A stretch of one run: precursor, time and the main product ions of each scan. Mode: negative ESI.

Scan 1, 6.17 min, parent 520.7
113.0	27
126.9	100
160.8	34
250.8	32
252.8	31
282.8	38
284.8	46
298.8	72
300.8	51
314.8	48
316.8	36
364.7	67
366.7	49
460.7	33

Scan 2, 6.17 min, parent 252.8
193.0	100

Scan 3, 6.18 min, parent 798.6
176.9	7
178.9	34
206.9	8
301.0	7
313.0	11
314.0	13
324.9	29
324.9	27
326.9	44
328.9	11
410.7	8
412.7	49
414.7	100
415.7	7
416.7	64
418.7	8
636.7	7
650.5	10

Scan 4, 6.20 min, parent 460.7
180.8	88
214.8	88
250.0	92
250.9	83
253.1	83
266.9	67
278.2	100
296.0	92
357.2	58
365.7	50
398.0	58

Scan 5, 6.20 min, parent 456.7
126.9	100

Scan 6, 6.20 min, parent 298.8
126.9	100
299.2	88

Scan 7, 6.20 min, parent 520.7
126.9	30
160.8	18
204.9	14
252.8	28
283.5	14
284.8	29
298.8	48
316.8	25
364.7	40
366.7	100
460.7	17

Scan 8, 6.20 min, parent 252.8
252.8	100
253.2	88

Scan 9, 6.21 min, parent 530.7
126.9	58
203.9	13
218.9	27
250.8	87
252.8	68
281.8	57
282.8	13
283.8	50
284.8	14
296.8	97
298.8	65
313.2	13
314.8	15
362.7	53
364.7	100
376.8	14
456.7	12
458.7	19

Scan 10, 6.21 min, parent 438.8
162.8	86
294.9	100

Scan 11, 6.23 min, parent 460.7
113.0	65
158.8	65
252.9	100
364.7	62

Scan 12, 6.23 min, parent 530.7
126.9	53
174.8	10
250.8	83
252.8	11
281.8	21
282.8	15
283.8	17
296.8	100
298.8	21
362.7	41
364.7	59
458.7	13

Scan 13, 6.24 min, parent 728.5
126.9	36
332.8	27
374.9	21
412.7	33
413.7	22
414.7	100
416.7	44
418.7	21
686.5	21

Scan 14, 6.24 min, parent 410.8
126.9	100

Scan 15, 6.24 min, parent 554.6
126.9	100
214.8	46
364.7	38
366.7	41
460.7	36

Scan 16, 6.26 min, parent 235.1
177.1	100
235.1	95

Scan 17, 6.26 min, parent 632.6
126.9	100
158.9	21
310.9	22
352.8	32
434.8	20
550.7	31
552.7	51
552.8	21

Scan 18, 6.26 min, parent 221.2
221.2	100

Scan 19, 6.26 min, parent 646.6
126.9	100
414.7	60
416.7	48

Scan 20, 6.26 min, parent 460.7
126.9	100

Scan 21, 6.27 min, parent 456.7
126.9	100

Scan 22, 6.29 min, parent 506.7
126.9	100

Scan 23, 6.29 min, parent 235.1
177.1	78
235.1	100

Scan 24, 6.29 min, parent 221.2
161.1	100
170.2	85

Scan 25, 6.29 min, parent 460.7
126.9	100

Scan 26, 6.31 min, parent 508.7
126.9	100
270.9	14

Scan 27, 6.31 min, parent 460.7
126.9	100
327.2	37

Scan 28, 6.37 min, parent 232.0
155.0	15
168.1	31
232.0	100

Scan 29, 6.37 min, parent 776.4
126.9	100
184.8	28
216.9	77
398.7	61
442.7	31
477.7	26
479.6	45
524.6	27
536.6	23
776.4	27
776.4	23

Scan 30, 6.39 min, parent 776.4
126.9	100
214.9	68
216.9	80
391.5	46
398.7	96
399.7	46
477.7	40
479.6	47
776.4	79

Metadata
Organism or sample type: Asparagopsis taxiformis
Acquired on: Bruker timsTOF
Study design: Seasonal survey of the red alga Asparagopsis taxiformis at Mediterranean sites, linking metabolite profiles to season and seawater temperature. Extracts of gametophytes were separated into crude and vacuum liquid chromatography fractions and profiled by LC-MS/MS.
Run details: sampling year: 2023; time: Winter; material: gametophyte thalli; month: 2; sample source: sample
Study: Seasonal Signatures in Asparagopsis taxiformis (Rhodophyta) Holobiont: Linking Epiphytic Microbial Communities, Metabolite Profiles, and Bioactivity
